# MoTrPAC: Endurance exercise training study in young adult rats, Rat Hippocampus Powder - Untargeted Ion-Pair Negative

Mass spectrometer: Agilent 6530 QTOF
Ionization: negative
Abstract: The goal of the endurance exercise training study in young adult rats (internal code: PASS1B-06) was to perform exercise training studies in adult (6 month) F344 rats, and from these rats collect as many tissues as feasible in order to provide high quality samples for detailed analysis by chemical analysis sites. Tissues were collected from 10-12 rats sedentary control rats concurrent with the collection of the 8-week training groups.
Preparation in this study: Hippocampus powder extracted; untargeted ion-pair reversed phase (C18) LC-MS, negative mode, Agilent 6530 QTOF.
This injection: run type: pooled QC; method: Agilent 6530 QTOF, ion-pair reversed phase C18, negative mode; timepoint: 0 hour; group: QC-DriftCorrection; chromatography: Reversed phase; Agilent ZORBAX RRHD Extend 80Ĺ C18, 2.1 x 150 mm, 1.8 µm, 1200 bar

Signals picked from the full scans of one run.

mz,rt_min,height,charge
720.030,13.69,7.3e2,-
872.069,13.69,7.2e2,-
934.074,13.69,6.7e2,-
1166.694,13.71,2.8e3,-
769.034,13.71,1.5e3,-
793.038,13.71,1.3e3,-
784.052,13.71,1.1e3,-
794.051,13.71,1.1e3,-
808.043,13.71,1.0e3,-
746.052,13.71,1.0e3,-
744.052,13.71,9.6e2,-
818.064,13.71,9.5e2,-
750.026,13.71,9.4e2,-
633.030,13.71,9.0e2,-
677.027,13.71,8.9e2,-
951.071,13.71,8.8e2,-
843.058,13.72,1.7e3,-
771.046,13.72,1.6e3,-
571.853,13.72,1.6e3,-
799.042,13.72,1.4e3,-
821.057,13.72,1.3e3,-
725.034,13.72,1.2e3,-
755.063,13.72,1.2e3,-
823.061,13.72,1.2e3,-
705.035,13.72,1.2e3,-
795.058,13.72,1.2e3,-
903.071,13.72,1.1e3,-
699.027,13.72,1.1e3,-
929.068,13.72,9.6e2,-
901.054,13.72,9.0e2,-
712.032,13.72,8.6e2,-
877.077,13.72,8.5e2,-
748.046,13.72,7.5e2,-
919.060,13.74,1.1e3,-
759.050,13.74,1.1e3,-
729.026,13.74,9.8e2,-
676.027,13.74,9.8e2,-
663.030,13.74,9.1e2,-
725.049,13.74,8.8e2,-
788.052,13.74,8.5e2,-
893.053,13.74,8.3e2,-
920.075,13.74,8.2e2,-
926.068,13.74,8.1e2,-
872.060,13.74,7.9e2,-
671.026,13.74,6.8e2,-
757.527,13.76,1.4e3,-
741.043,13.76,1.4e3,-
834.051,13.76,1.2e3,-
781.045,13.76,1.2e3,-
758.528,13.76,1.2e3,-
755.034,13.76,1.1e3,-
762.059,13.76,1.1e3,-
827.036,13.76,1.0e3,-
665.027,13.76,9.9e2,-
525.343,13.77,2.9e3,-
783.050,13.77,1.4e3,-
925.647,13.77,1.1e3,-
859.046,13.77,1.1e3,-
791.035,13.77,1.0e3,-
735.504,13.77,9.8e2,-
739.038,13.77,9.7e2,-
851.044,13.77,9.4e2,-
681.022,13.77,9.2e2,-
717.022,13.77,8.8e2,-
888.050,13.77,8.3e2,-
931.073,13.77,7.1e2,-
141.017,13.79,2.9e3,-
995.659,13.79,2.2e3,1
868.065,13.79,1.9e3,-
782.480,13.79,1.9e3,-
804.530,13.79,1.9e3,-
796.495,13.79,1.9e3,1
832.591,13.79,1.5e3,1
751.029,13.79,1.4e3,1
833.066,13.79,1.3e3,-
793.520,13.79,1.0e3,-
862.058,13.79,1.0e3,-
775.050,13.79,9.8e2,-
724.038,13.79,8.7e2,-
693.028,13.79,7.6e2,-
835.568,13.81,1.6e3,-
763.033,13.81,1.2e3,1
770.049,13.81,1.2e3,-
839.039,13.81,9.9e2,-
895.053,13.81,9.9e2,-
875.068,13.81,9.4e2,-
726.032,13.81,8.9e2,-
820.050,13.81,8.3e2,-
959.681,13.81,7.2e2,-
827.108,13.81,6.6e2,-
833.042,13.82,1.4e3,-
777.033,13.82,1.2e3,-
843.045,13.82,1.1e3,-
804.047,13.82,1.1e3,-
714.035,13.82,1.0e3,-
734.036,13.82,7.9e2,-
685.017,13.82,7.8e2,-
913.044,13.82,7.7e2,-
898.066,13.82,7.6e2,-
657.038,13.82,6.8e2,-
795.033,13.84,1.2e3,-
852.061,13.84,1.2e3,-
767.036,13.84,1.1e3,-
940.072,13.84,8.5e2,-
695.027,13.84,8.2e2,-
730.029,13.84,8.1e2,-
744.039,13.84,7.0e2,-
797.052,13.86,1.0e3,-
830.053,13.86,9.9e2,-
870.065,13.86,9.3e2,-
669.023,13.86,8.8e2,-
738.063,13.86,8.4e2,-
850.066,13.86,8.3e2,-
915.083,13.86,7.8e2,-
1085.046,13.86,7.7e2,-
673.011,13.86,7.5e2,-
910.070,13.86,7.5e2,-
887.068,13.86,7.0e2,-
805.041,13.87,1.1e3,-
814.068,13.87,1.0e3,-
959.048,13.87,9.4e2,-
675.029,13.87,8.1e2,-
771.054,13.87,7.7e2,-
705.025,13.87,7.7e2,-
707.030,13.87,7.0e2,-
782.061,13.87,6.8e2,-
667.017,13.87,6.7e2,-
854.062,13.89,1.2e3,-
808.058,13.89,1.1e3,-
843.070,13.89,1.0e3,-
544.280,13.89,9.8e2,-
790.045,13.89,9.1e2,-
874.061,13.89,8.7e2,-
890.055,13.89,8.5e2,-
865.056,13.89,7.9e2,-
1143.053,13.89,7.6e2,-
907.068,13.89,7.2e2,-
930.079,13.89,6.6e2,-
367.213,13.91,1.5e3,-
1165.053,13.91,1.1e3,-
812.058,13.91,1.1e3,-
840.058,13.91,9.7e2,-
715.034,13.91,9.7e2,-
894.077,13.91,8.9e2,-
1093.057,13.91,8.7e2,-
848.059,13.91,8.1e2,-
1171.064,13.91,7.9e2,-
860.062,13.92,1.1e3,-
1175.080,13.92,1.0e3,-
731.037,13.92,1.0e3,-
838.053,13.92,9.5e2,-
880.073,13.92,9.0e2,-
1145.054,13.92,8.5e2,-
982.038,13.92,8.5e2,-
927.070,13.92,8.3e2,-
844.054,13.92,8.0e2,-
973.042,13.92,8.0e2,-
1185.074,13.92,7.8e2,-
921.035,13.92,7.4e2,-
986.083,13.92,7.0e2,-
985.028,13.94,9.9e2,-
974.094,13.94,9.6e2,-
862.081,13.94,8.6e2,-
1141.068,13.94,6.7e2,-
326.193,13.96,9.9e2,-
878.068,13.96,7.5e2,-
1189.052,13.97,1.2e3,-
822.055,13.97,9.8e2,-
830.145,13.97,8.9e2,-
832.073,13.97,8.5e2,-
1115.037,13.97,8.4e2,-
872.051,13.97,6.6e2,-
919.028,13.99,1.2e3,-
771.041,13.99,9.9e2,-
1066.064,13.99,8.8e2,-
1079.041,13.99,8.5e2,-
924.071,13.99,7.8e2,-
995.030,13.99,7.0e2,-
1182.049,13.99,6.8e2,-
949.053,13.99,6.8e2,-
473.220,14.01,2.0e3,-
1000.086,14.01,8.2e2,-
1060.045,14.01,7.6e2,-
1092.070,14.01,7.2e2,-
760.018,14.01,6.9e2,-
1095.049,14.02,1.0e3,-
1071.048,14.02,1.0e3,-
891.049,14.02,8.0e2,-
969.061,14.02,7.9e2,-
817.045,14.02,7.3e2,-
1194.081,14.02,7.1e2,-
958.068,14.02,6.7e2,-
973.063,14.02,6.6e2,-
996.740,14.04,3.1e3,-
1161.052,14.04,1.3e3,-
934.067,14.04,1.0e3,-
802.040,14.04,1.0e3,-
1112.074,14.04,9.0e2,-
989.063,14.04,8.9e2,-
1113.059,14.04,8.9e2,-
